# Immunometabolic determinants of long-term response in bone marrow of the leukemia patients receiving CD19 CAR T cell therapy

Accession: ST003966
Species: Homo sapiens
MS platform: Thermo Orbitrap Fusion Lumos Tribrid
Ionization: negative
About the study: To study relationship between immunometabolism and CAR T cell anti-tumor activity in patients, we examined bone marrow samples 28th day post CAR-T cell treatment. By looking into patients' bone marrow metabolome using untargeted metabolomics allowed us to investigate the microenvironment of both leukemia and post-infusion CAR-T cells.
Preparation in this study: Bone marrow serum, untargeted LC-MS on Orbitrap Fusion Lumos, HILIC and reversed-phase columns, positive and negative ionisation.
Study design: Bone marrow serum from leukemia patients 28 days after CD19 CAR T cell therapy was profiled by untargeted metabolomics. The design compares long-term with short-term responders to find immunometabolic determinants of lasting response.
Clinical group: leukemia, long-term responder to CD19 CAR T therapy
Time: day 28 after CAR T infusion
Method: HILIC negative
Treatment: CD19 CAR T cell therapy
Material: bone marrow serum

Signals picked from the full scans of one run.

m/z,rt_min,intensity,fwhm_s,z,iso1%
121.051,4.21,5.3e5,19,-,-
112.054,4.21,3.4e5,21,-,-
291.989,4.21,1.5e5,133,-,-
122.025,4.21,1.1e5,23,-,-
412.022,4.22,1.8e5,18,-,-
88.004,4.22,9.4e4,91,-,-
82.030,4.23,1.4e5,18,-,-
160.937,4.24,2.0e5,26,-,-
112.056,4.24,1.5e5,23,-,-
537.246,4.24,1.2e5,19,-,-
282.039,4.24,7.8e4,20,-,-
329.234,4.24,7.3e4,24,-,-
110.025,4.25,4.5e5,20,-,-
140.035,4.25,1.6e5,20,-,-
200.056,4.26,3.1e5,19,-,-
597.231,4.26,1.6e5,17,-,-
360.998,4.26,1.6e5,20,-,-
114.056,4.26,7.9e4,25,-,-
353.060,4.27,2.3e5,15,-,-
290.945,4.27,1.1e5,12,-,-
152.035,4.28,1.7e5,21,-,-
174.041,4.28,8.6e4,21,-,-
303.083,4.29,8.6e5,19,-,-
111.020,4.29,4.4e5,20,-,-
244.060,4.29,1.2e5,20,-,-
102.020,4.29,1.1e5,104,-,-
417.079,4.29,9.6e4,14,-,-
94.030,4.29,8.9e4,27,-,-
276.036,4.29,8.4e4,23,-,-
243.081,4.29,7.2e4,5,-,-
357.055,4.30,5.4e5,19,1,12
305.099,4.30,4.3e5,18,-,-
243.073,4.30,2.3e5,20,-,-
257.078,4.30,1.7e5,22,-,-
287.003,4.30,1.6e5,48,-,-
379.101,4.30,1.4e5,7,-,-
328.079,4.30,1.3e5,16,-,-
84.009,4.30,1.1e5,23,-,-
174.013,4.30,7.4e4,26,-,-
555.210,4.30,7.2e4,13,-,-
485.203,4.31,8.3e4,24,-,-
144.002,4.31,7.1e4,18,-,-
306.016,4.32,1.0e5,19,-,-
261.025,4.33,4.6e5,24,-,-
145.051,4.33,7.3e4,61,-,-
334.098,4.34,1.3e5,17,-,-
305.013,4.36,1.0e6,23,-,-
173.009,4.36,9.9e5,24,-,-
281.054,4.36,3.5e5,19,-,-
308.074,4.36,2.2e5,18,-,-
155.046,4.36,1.2e5,22,-,-
217.034,4.36,1.0e5,19,-,-
333.094,4.37,1.0e6,16,-,-
135.036,4.37,2.2e5,19,-,-
283.052,4.37,1.2e5,17,-,-
278.052,4.38,7.2e4,25,-,-
178.298,4.40,1.1e5,5,-,-
92.025,4.42,4.4e5,19,-,-
284.089,4.42,1.9e5,23,-,-
291.200,4.42,1.8e5,96,-,-
226.927,4.42,7.7e4,45,-,-
630.366,4.42,7.5e4,18,-,-
223.047,4.46,1.3e5,17,-,-
149.028,4.46,1.2e5,29,-,-
313.119,4.46,1.0e5,35,-,-
136.028,4.47,1.6e5,18,-,-
136.892,4.48,1.8e5,93,-,-
234.957,4.48,7.2e4,9,-,-
158.947,4.49,7.7e4,16,-,-
245.029,4.50,3.0e5,17,-,-
127.051,4.50,1.6e5,50,-,-
189.004,4.50,1.2e5,24,-,-
202.966,4.50,1.1e5,20,-,-
215.129,4.50,7.4e4,50,-,-
311.185,4.53,7.0e4,31,-,-
253.108,4.53,1.0e5,38,-,-
158.061,4.54,7.3e4,68,-,-
134.895,4.55,5.4e5,103,-,-
161.009,4.55,7.9e4,27,-,-
204.067,4.57,1.1e6,27,1,13
102.010,4.57,1.8e5,7,-,-
288.929,4.58,1.8e5,20,-,-
93.009,4.58,1.3e5,9,-,-
256.094,4.58,9.4e4,19,-,-
144.967,4.58,8.9e4,41,-,-
284.083,4.58,8.7e4,34,-,-
113.994,4.58,8.0e4,15,-,-
256.969,4.60,1.4e5,29,-,-
87.012,4.61,3.1e5,40,-,-
196.048,4.62,7.5e4,17,-,-
178.298,4.64,1.0e5,6,-,-
403.174,4.64,9.9e4,43,-,-
207.139,4.65,1.8e5,164,-,-
251.129,4.65,1.2e5,34,-,-
161.914,4.65,7.8e4,32,-,-
307.005,4.66,8.2e4,21,-,-
142.944,4.66,8.2e4,95,-,-
285.888,4.66,7.8e4,40,-,-
146.966,4.66,7.4e4,32,-,-
87.013,4.67,1.7e5,33,-,-
280.067,4.67,1.4e5,44,-,-
290.176,4.68,8.2e4,144,-,-
265.056,4.69,1.3e6,44,1,12
212.981,4.69,1.1e5,33,-,-
87.014,4.69,1.1e5,39,-,-
487.238,4.69,9.6e4,30,-,-
128.035,4.69,9.0e4,36,-,-
257.947,4.69,8.2e4,79,-,-
257.176,4.69,7.2e4,48,-,-
233.067,4.70,7.7e4,55,-,-
87.015,4.71,1.1e5,24,-,-
88.012,4.72,1.1e6,36,-,-
89.013,4.72,2.4e5,35,-,-
194.906,4.72,1.3e5,5,-,-
232.059,4.72,1.2e5,36,-,-
421.138,4.72,8.4e4,23,-,-
171.986,4.73,2.0e5,34,-,-
264.072,4.73,1.6e5,20,-,-
295.182,4.73,8.5e4,43,-,-
380.208,4.73,8.2e4,29,-,-
606.342,4.74,5.6e5,24,1,36
610.373,4.74,3.9e5,23,1,31
313.165,4.74,1.8e5,96,-,-
305.216,4.74,1.6e5,95,-,-
580.326,4.74,7.8e4,28,-,-
255.968,4.75,1.3e6,36,-,-
608.358,4.75,4.3e5,25,1,33
195.087,4.75,1.3e5,18,-,-
581.323,4.75,1.2e5,35,-,-
253.974,4.75,1.0e5,19,-,-
315.629,4.75,7.3e4,29,-,-
232.029,4.76,1.9e5,17,-,-
169.012,4.77,4.7e5,44,-,-
209.046,4.77,2.4e5,23,-,-
253.093,4.77,1.2e5,18,-,-
315.127,4.79,1.6e5,31,-,-
225.044,4.79,7.7e4,30,-,-
177.023,4.80,3.4e5,32,-,-
201.113,4.84,1.4e5,29,-,-
463.159,4.84,1.2e5,44,-,-
175.098,4.84,7.0e4,81,-,-
165.077,4.85,4.8e5,20,-,-
160.936,4.85,2.3e5,49,-,-
161.046,4.86,1.4e5,101,-,-
630.342,4.87,8.4e4,19,-,-
612.262,4.87,8.2e4,51,-,-
557.321,4.88,3.2e5,48,1,30
290.969,4.88,1.3e5,47,-,-
585.353,4.88,9.4e4,31,-,-
161.036,4.89,1.1e5,46,-,-
113.994,4.89,7.9e4,17,-,-
169.087,4.89,7.3e4,166,-,-
530.302,4.91,2.0e5,42,-,-
200.039,4.91,1.0e5,18,-,-
486.969,4.92,1.3e5,46,-,-
219.077,4.92,9.8e4,39,-,-
179.038,4.93,3.3e5,35,-,-
392.067,4.93,1.9e5,27,-,-
142.020,4.93,1.2e5,31,-,-
327.023,4.93,7.6e4,23,-,-
556.318,4.93,7.1e4,29,-,-
154.037,4.94,9.2e4,57,-,-
488.967,4.94,7.2e4,53,-,-
83.025,4.95,1.1e5,42,-,-
365.268,4.95,7.0e4,21,-,-
407.169,4.96,1.2e5,57,-,-
283.109,4.97,7.7e4,23,-,-
173.082,4.98,9.8e4,21,-,-
159.056,4.99,2.3e5,16,-,-
178.296,4.99,1.8e5,9,-,-
156.991,4.99,8.8e4,34,-,-
182.028,4.99,8.6e4,27,-,-
269.082,4.99,8.2e4,34,-,-
173.118,4.99,7.8e4,182,-,-
446.092,4.99,7.0e4,20,-,-
348.077,5.00,7.0e4,42,-,-
97.041,5.01,8.7e4,53,-,-
154.948,5.01,7.1e4,21,-,-
427.058,5.02,5.8e5,44,-,-
265.075,5.03,2.6e5,54,-,-
524.279,5.03,1.7e5,47,-,-
448.037,5.03,1.5e5,22,-,-
350.039,5.05,9.0e4,35,-,-
382.065,5.06,7.6e5,43,-,-
428.051,5.06,3.1e5,37,-,-
194.989,5.06,9.5e4,22,-,-
154.099,5.07,2.3e5,38,-,-
636.351,5.08,1.1e5,22,-,-
393.143,5.09,7.0e4,18,-,-
164.058,5.11,2.8e5,11,-,-
626.348,5.11,9.4e4,22,-,-
110.036,5.12,2.3e5,15,-,-
598.374,5.12,1.6e5,15,1,37
185.043,5.12,1.3e5,13,-,-
602.348,5.13,3.1e5,24,1,35
582.378,5.14,1.4e6,22,1,31
508.341,5.14,3.5e5,24,1,32
120.020,5.14,2.2e5,33,-,-
604.363,5.15,1.8e5,22,-,-
528.310,5.15,1.0e5,24,1,29
